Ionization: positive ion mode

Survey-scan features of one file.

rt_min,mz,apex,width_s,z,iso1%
14.07,141.962,2.4e1,9,-,-
14.07,526.447,1.3e1,4,-,-
14.07,490.448,6.1e0,3,-,-
14.09,109.520,3.0e0,4,-,-
14.10,223.990,2.3e1,7,-,-
14.10,165.994,1.5e1,3,-,-
14.10,510.473,1.0e1,4,-,-
14.10,154.969,1.1e1,5,-,-
14.11,100.011,1.8e1,3,-,-
14.12,155.976,3.0e0,3,-,-
14.13,145.956,2.8e1,12,-,-
14.13,270.095,1.3e1,6,-,-
14.13,140.959,7.4e0,5,-,-
14.15,113.021,2.4e1,8,-,-
14.15,156.990,1.4e1,3,-,-
14.15,138.982,1.1e1,9,-,-
14.15,417.244,5.1e0,6,-,-
14.16,311.268,2.6e1,5,-,-
14.16,117.962,1.0e1,3,-,-
14.16,610.627,4.1e0,4,-,-
14.16,109.966,3.0e0,5,-,-
14.16,114.015,1.0e1,6,-,-
14.16,185.995,7.1e0,8,-,-
14.16,101.973,6.1e0,7,-,-
14.16,128.955,4.1e0,5,-,-
14.17,355.282,8.1e0,5,-,-
14.18,658.511,1.3e1,7,-,-
14.18,125.969,9.1e0,6,-,-
14.19,464.419,7.9e0,4,-,-
14.20,270.104,2.0e1,6,-,-
14.20,138.981,1.0e1,4,-,-
14.21,113.017,3.1e1,5,-,-
14.21,158.967,2.2e1,7,-,-
14.21,707.518,1.0e1,5,-,-
14.21,178.989,5.1e0,4,-,-
14.22,141.987,3.7e1,5,-,-
14.23,128.958,5.1e0,3,-,-
14.23,537.207,5.1e0,4,-,-
14.25,101.508,1.2e1,6,-,-
14.25,492.453,8.1e0,5,-,-
14.25,496.430,7.1e0,4,-,-
14.26,137.965,8.1e0,6,-,-
14.27,570.479,1.6e1,6,-,-
14.27,443.339,1.0e1,4,-,-
14.27,100.959,8.1e0,5,-,-
14.27,520.487,4.1e0,4,-,-
14.27,101.013,1.1e1,7,-,-
14.28,223.996,3.0e1,4,-,-
14.28,100.014,1.9e1,10,-,-
14.28,101.966,6.1e0,6,-,-
14.29,144.986,1.2e1,3,-,-
14.29,619.441,7.1e0,6,-,-
14.30,270.101,2.4e1,7,-,-
14.30,117.960,1.3e1,7,-,-
14.31,284.916,2.6e1,4,-,-
14.31,448.268,2.1e1,11,-,-
14.31,142.999,1.8e1,6,-,-
14.31,594.589,7.5e0,6,-,-
14.32,539.194,2.9e1,10,-,-
14.32,101.074,2.0e1,14,-,-
14.32,566.573,1.2e1,3,-,-
14.32,102.130,1.1e1,5,-,-
14.32,658.524,1.0e1,6,-,-
14.32,113.970,1.6e1,5,-,-
14.32,751.546,6.1e0,6,-,-
14.33,245.877,1.7e1,5,-,-
14.33,540.210,8.4e0,5,-,-
14.33,290.608,5.2e0,3,-,-
14.33,650.685,5.1e0,4,-,-
14.34,165.991,2.3e1,3,-,-
14.34,541.190,1.7e1,6,-,-
14.34,302.989,1.1e1,5,-,-
14.34,438.381,7.1e0,9,-,-
14.35,422.389,1.3e1,5,-,-
14.35,114.017,1.0e1,11,-,-
14.35,101.007,9.0e0,2,-,-
14.36,158.967,1.6e1,6,-,-
14.36,182.187,7.1e0,3,-,-
14.36,444.350,6.1e0,3,-,-
14.36,110.962,5.1e0,5,-,-
14.36,571.442,5.1e0,3,-,-
14.36,112.073,3.0e0,3,-,-
14.38,245.883,2.9e1,8,-,-
14.38,578.583,8.8e0,5,-,-
14.38,223.993,3.1e1,9,-,-
14.38,270.099,1.9e1,5,-,-
14.38,312.266,1.3e1,5,-,-
14.38,271.107,9.1e0,4,-,-
14.38,550.530,8.1e0,3,-,-
14.38,453.788,5.1e0,6,-,-
14.39,100.011,2.2e1,9,-,-
14.39,615.479,4.1e0,5,-,-
14.40,156.991,5.1e0,3,-,-
14.41,602.548,6.9e0,6,-,-
14.43,110.020,1.8e1,18,-,-
14.43,377.332,1.0e1,3,-,-
14.44,101.075,2.0e1,10,-,-
14.44,313.929,8.1e0,2,-,-
14.44,293.884,6.9e0,7,-,-
14.44,101.966,5.1e0,6,-,-
14.45,113.018,3.2e1,10,-,-
14.45,115.969,2.5e1,11,-,-
14.45,614.486,9.1e0,8,-,-
14.46,142.989,2.0e1,4,-,-
14.46,144.989,1.2e1,6,-,-
14.46,101.011,1.2e1,5,-,-
14.46,531.501,4.1e0,5,-,-
14.47,311.263,2.1e1,4,-,-
14.47,422.399,9.1e0,3,-,-
14.47,480.453,9.1e0,7,-,-
14.47,608.622,7.9e0,3,-,-
14.48,156.992,8.1e0,4,-,-
14.48,102.511,5.1e0,9,-,-
14.49,138.981,9.3e0,4,-,-
14.49,124.956,5.5e0,4,-,-
14.49,304.983,1.1e1,6,-,-
14.49,113.966,1.0e1,7,-,-
14.49,593.581,5.1e0,3,-,-
14.50,182.965,3.5e1,5,-,-
14.50,482.482,6.1e0,2,-,-
14.50,536.206,4.1e0,4,-,-
14.51,284.925,2.7e1,5,-,-
14.51,466.439,1.5e1,4,-,-
14.51,367.188,1.3e1,5,-,-
14.51,182.196,6.3e0,6,-,-
14.51,518.475,6.1e0,4,-,-
14.52,125.971,6.7e0,3,-,-
14.52,548.530,6.1e0,4,-,-
14.53,543.205,1.4e1,6,-,-
14.53,618.610,9.1e0,8,-,-
14.53,490.445,9.1e0,6,-,-
14.53,185.989,8.1e0,4,-,-
14.54,539.204,3.4e1,6,1,33
14.54,186.981,3.2e1,6,-,-
14.54,138.976,1.1e1,4,-,-
14.54,662.669,8.1e0,4,-,-
14.54,504.467,7.1e0,4,-,-
14.54,454.445,7.1e0,3,-,-
14.55,101.073,2.6e1,8,-,-
14.55,575.412,5.1e0,4,-,-
14.56,284.917,2.7e1,6,-,-
14.56,541.201,2.7e1,4,-,-
14.56,144.988,1.5e1,6,-,-
14.57,592.586,1.1e1,6,-,-
14.58,223.993,2.5e1,8,-,-
14.58,467.286,2.4e1,3,-,-
14.58,590.535,9.1e0,4,-,-
14.59,506.481,1.3e1,5,-,-
14.59,634.637,8.1e0,5,-,-
14.59,523.520,4.0e0,5,-,-
14.60,510.507,1.1e1,6,-,-
14.60,145.959,3.1e1,9,-,-
14.60,270.100,2.0e1,7,-,-
14.60,315.292,4.1e0,4,-,-
14.61,186.984,3.7e1,6,-,-
14.61,117.973,5.5e0,4,-,-
14.62,147.952,9.1e0,3,-,-
14.62,313.905,8.8e0,6,-,-
14.62,137.963,5.1e0,5,-,-
14.63,271.099,1.1e1,8,-,-
14.64,541.209,3.3e1,6,-,-
14.64,485.292,1.6e1,4,-,-
14.65,101.014,1.1e1,7,-,-
14.65,161.976,7.1e0,8,-,-
14.66,654.345,3.3e1,4,-,-
14.66,286.914,1.6e1,8,-,-
14.66,630.584,9.1e0,4,-,-
14.66,117.959,8.1e0,4,-,-
14.67,182.966,3.1e1,6,-,-
14.67,539.195,2.3e1,17,-,-
14.67,314.276,2.0e1,5,-,-
14.67,659.288,1.9e1,4,-,-
14.67,100.012,1.5e1,7,-,-
14.67,466.434,1.0e1,6,-,-
14.68,142.995,2.1e1,16,-,-
14.68,568.588,9.1e0,5,-,-
14.68,483.483,7.2e0,4,-,-
14.68,388.138,4.1e0,5,-,-
14.69,223.987,2.6e1,4,-,-
14.69,495.494,9.1e0,5,-,-
14.69,594.593,8.1e0,5,-,-
14.70,620.615,1.0e1,5,-,-
14.71,245.892,3.3e1,4,-,-
14.71,554.570,1.6e1,5,-,-
14.71,536.525,1.1e1,3,-,-
14.71,546.509,1.1e1,5,-,-
14.71,582.599,9.1e0,6,-,-
14.72,483.275,8.1e0,6,-,-
14.73,449.272,1.3e1,4,-,-
14.73,453.798,1.3e1,6,-,-
14.73,273.176,9.1e0,6,-,-
14.74,632.610,1.1e1,4,-,-
14.74,660.651,1.0e1,3,-,-
14.74,624.640,9.1e0,4,-,-
14.75,492.463,1.1e1,4,-,-
14.75,650.674,6.1e0,5,-,-
14.76,622.622,1.3e1,3,-,-
14.76,498.510,1.1e1,5,-,-
14.76,535.493,9.1e0,3,-,-
14.76,602.578,9.1e0,4,-,-
14.76,102.099,4.3e0,10,-,-
14.77,551.530,8.1e0,5,-,-
14.78,270.105,1.9e1,6,-,-
14.78,111.981,6.9e0,4,-,-
14.78,666.650,5.1e0,8,-,-
14.78,258.923,4.1e0,6,-,-
14.79,522.519,1.7e1,7,-,-
14.79,494.473,1.4e1,6,-,-
14.79,313.909,1.0e1,5,-,-
14.79,291.621,8.1e0,6,-,-
14.79,137.971,7.1e0,3,-,-
14.79,595.604,6.1e0,5,-,-
14.80,632.623,1.2e1,3,-,-
14.80,138.988,7.9e0,4,-,-
14.81,223.997,2.6e1,7,-,-
14.81,507.275,2.0e1,6,-,-
14.81,302.982,1.1e1,2,-,-
14.81,538.223,4.1e0,4,-,-
14.81,485.298,1.7e1,5,-,-
14.82,284.913,3.8e1,11,-,-
14.83,592.587,1.7e1,3,-,-
14.83,282.921,9.1e0,3,-,-
14.83,493.466,7.1e0,3,-,-
14.83,539.533,4.9e0,4,-,-
14.84,505.262,2.7e1,11,-,-
14.85,533.492,1.2e1,5,-,-
14.85,470.477,9.1e0,5,-,-
14.85,293.897,6.1e0,6,-,-
14.86,282.289,3.9e1,5,-,-
14.86,101.076,2.5e1,6,-,-
14.86,524.516,1.7e1,3,-,-
14.86,513.561,4.1e0,3,-,-
14.87,520.483,1.4e1,7,-,-
14.87,528.465,3.0e0,3,-,-
14.87,103.961,1.0e1,9,-,-
14.88,311.265,1.3e1,4,-,-
14.88,102.129,1.3e1,11,-,-
14.88,285.916,8.2e0,4,-,-
14.89,113.072,4.1e0,3,-,-
14.90,507.279,2.3e1,5,-,-
14.90,313.916,1.1e1,3,-,-
14.90,258.913,1.0e1,6,-,-
14.91,620.592,1.1e1,6,-,-
14.91,535.483,1.0e1,4,-,-
14.91,540.205,8.1e0,3,-,-
14.92,541.196,2.8e1,10,-,-
14.92,608.595,1.1e1,10,-,-
14.92,484.506,1.0e1,7,-,-
14.92,606.610,9.2e0,5,-,-
14.92,604.590,1.5e1,6,-,-
14.92,632.595,1.3e1,6,-,-
14.92,518.480,1.0e1,6,-,-
14.92,128.958,5.1e0,3,-,-
14.92,573.527,5.1e0,5,-,-
14.93,637.298,2.0e1,5,-,-
14.93,125.972,1.1e1,6,-,-
14.93,450.418,5.1e0,4,-,-
14.94,165.996,2.7e1,7,-,-
14.94,142.990,2.6e1,11,-,-
14.94,117.964,1.8e1,3,-,-
14.94,566.565,1.6e1,5,-,-
14.95,507.266,2.7e1,3,-,-
14.95,480.474,1.2e1,5,-,-
14.95,612.558,8.1e0,6,-,-
14.96,138.979,2.1e1,8,-,-
14.96,684.646,7.1e0,4,-,-
14.97,338.345,2.0e1,9,-,-
14.97,618.608,1.2e1,5,-,-
14.97,154.970,9.9e0,6,-,-
14.97,102.512,8.9e0,3,-,-
14.98,564.562,1.8e1,8,-,-
14.98,594.602,1.5e1,3,-,-
14.98,302.898,9.4e0,6,-,-
14.98,101.970,8.1e0,3,-,-
14.98,137.971,1.2e1,5,-,-
14.98,182.200,1.0e1,4,-,-
14.99,507.271,3.0e1,3,-,-
14.99,165.991,2.8e1,9,-,-
14.99,113.967,2.2e1,14,-,-
14.99,146.984,2.0e1,5,-,-
14.99,158.969,1.4e1,5,-,-
14.99,553.565,1.0e1,6,-,-
14.99,642.589,9.7e0,11,-,-
15.00,100.956,1.6e1,4,-,-
15.00,258.909,1.1e1,4,-,-
15.01,483.477,8.1e0,5,-,-
15.02,245.888,4.0e1,4,-,-
15.02,131.530,5.6e0,3,-,-
15.02,451.763,5.1e0,4,-,-
15.03,138.984,3.4e1,3,-,-
15.03,492.459,1.2e1,4,-,-
15.03,715.202,1.2e1,4,-,-
15.03,561.509,1.0e1,4,-,-
15.04,650.668,1.9e1,3,-,-
15.04,590.580,1.6e1,6,-,-
15.04,581.582,1.1e1,3,-,-
15.04,354.946,9.1e0,6,-,-
15.04,182.195,8.1e0,5,-,-
15.04,339.345,5.9e0,2,-,-
15.05,541.209,2.5e1,7,-,-
15.05,522.499,2.4e1,5,-,-
15.05,103.957,1.3e1,4,-,-
15.05,730.583,4.2e0,5,-,-
15.06,144.985,3.8e1,5,-,-
15.06,624.640,1.5e1,5,-,-
15.07,552.548,2.5e1,4,-,-
15.07,540.562,2.0e1,7,-,-
15.07,518.474,1.1e1,5,-,-
15.08,110.020,3.1e1,16,-,-
15.08,580.593,1.9e1,4,-,-
15.08,542.560,9.7e0,6,-,-
15.09,313.905,1.5e1,4,-,-
15.09,623.641,1.0e1,5,-,-
15.09,109.524,7.1e0,4,-,-
15.10,100.961,2.3e1,5,-,-
15.10,590.565,1.6e1,4,-,-
15.10,354.939,8.1e0,7,-,-
15.11,508.494,2.2e1,8,-,-
15.11,579.573,1.2e1,3,-,-
15.12,142.994,3.6e1,29,-,-
15.12,538.540,2.4e1,7,-,-
15.12,576.546,2.1e1,12,-,-
15.12,640.156,5.1e0,4,-,-
15.13,449.277,1.2e1,3,-,-
15.13,475.759,5.1e0,4,-,-
15.14,586.540,1.2e1,3,-,-
15.14,556.592,1.1e1,4,-,-
15.14,154.963,1.0e1,6,-,-
15.14,147.956,1.3e1,4,-,-
15.14,543.214,1.0e1,5,-,-
15.15,117.960,2.4e1,2,-,-
15.15,560.502,1.6e1,4,-,-
15.15,539.206,1.1e1,5,-,-
15.15,112.131,7.1e0,4,-,-
15.16,158.966,1.4e1,2,-,-
15.17,114.017,2.7e1,36,-,-
15.17,554.450,6.6e0,4,-,-
15.17,302.986,6.5e0,5,-,-
15.17,111.595,5.6e0,5,-,-
15.18,117.966,2.3e1,4,-,-
15.18,172.991,7.1e0,2,-,-
15.19,146.983,2.6e1,4,-,-
15.19,512.527,1.5e1,4,-,-
15.19,506.486,1.3e1,5,-,-
15.19,483.479,7.1e0,3,-,-
15.20,453.792,3.0e1,25,-,-
15.20,578.567,1.9e1,5,-,-
15.20,660.654,1.4e1,8,-,-
15.20,548.523,2.9e1,6,-,-
15.20,618.601,1.7e1,10,-,-
15.20,644.612,1.5e1,9,-,-
15.20,581.589,1.2e1,4,-,-
15.20,443.339,7.1e0,6,-,-
15.21,524.517,2.5e1,5,-,-
15.21,646.612,1.8e1,7,-,-
15.21,495.473,9.1e0,4,-,-
15.21,125.966,9.1e0,3,-,-
15.21,686.651,7.1e0,6,-,-
15.22,313.911,2.8e1,7,-,-
15.22,534.506,2.5e1,7,-,-
15.22,532.503,1.2e1,4,-,-
15.23,624.637,1.8e1,5,-,-
15.23,718.731,8.3e0,3,-,-
15.23,105.957,8.0e0,11,-,-
15.24,540.548,1.8e1,6,-,-
15.25,145.956,3.6e1,6,-,-
15.25,246.884,1.0e1,5,-,-
15.25,131.533,7.1e0,9,-,-
15.25,182.196,1.7e1,4,-,-
15.25,614.563,1.6e1,5,-,-
15.25,153.961,5.1e0,4,-,-
15.26,101.510,3.7e1,32,-,-
15.26,554.565,2.3e1,6,-,-
15.26,562.540,2.3e1,10,-,-
15.26,622.629,2.2e1,6,-,-
15.26,534.517,1.8e1,6,-,-
15.26,616.589,1.4e1,4,-,-
15.27,101.012,3.5e1,40,-,-
15.27,634.635,2.3e1,4,-,-
15.27,508.487,2.2e1,13,-,-
15.27,604.592,2.1e1,3,-,-
15.27,113.973,1.5e1,4,-,-
15.27,158.985,1.1e1,4,-,-
15.27,172.988,9.1e0,5,-,-
15.28,113.968,2.1e1,6,-,-
15.28,541.211,2.0e1,6,-,-
15.28,715.191,1.3e1,3,-,-
15.28,586.549,1.2e1,4,-,-
15.29,618.602,1.6e1,3,-,-
15.29,593.555,1.2e1,4,-,-
15.29,527.524,6.0e0,4,-,-
15.29,153.961,5.1e0,4,-,-
15.30,592.582,2.2e1,3,-,-
15.30,568.580,2.0e1,6,-,-
15.30,560.526,1.9e1,6,-,-
15.30,588.562,1.9e1,4,-,-
15.30,611.643,1.5e1,2,-,-
15.30,665.676,1.1e1,4,-,-
15.30,154.968,9.1e0,8,-,-
15.31,579.576,1.8e1,5,-,-
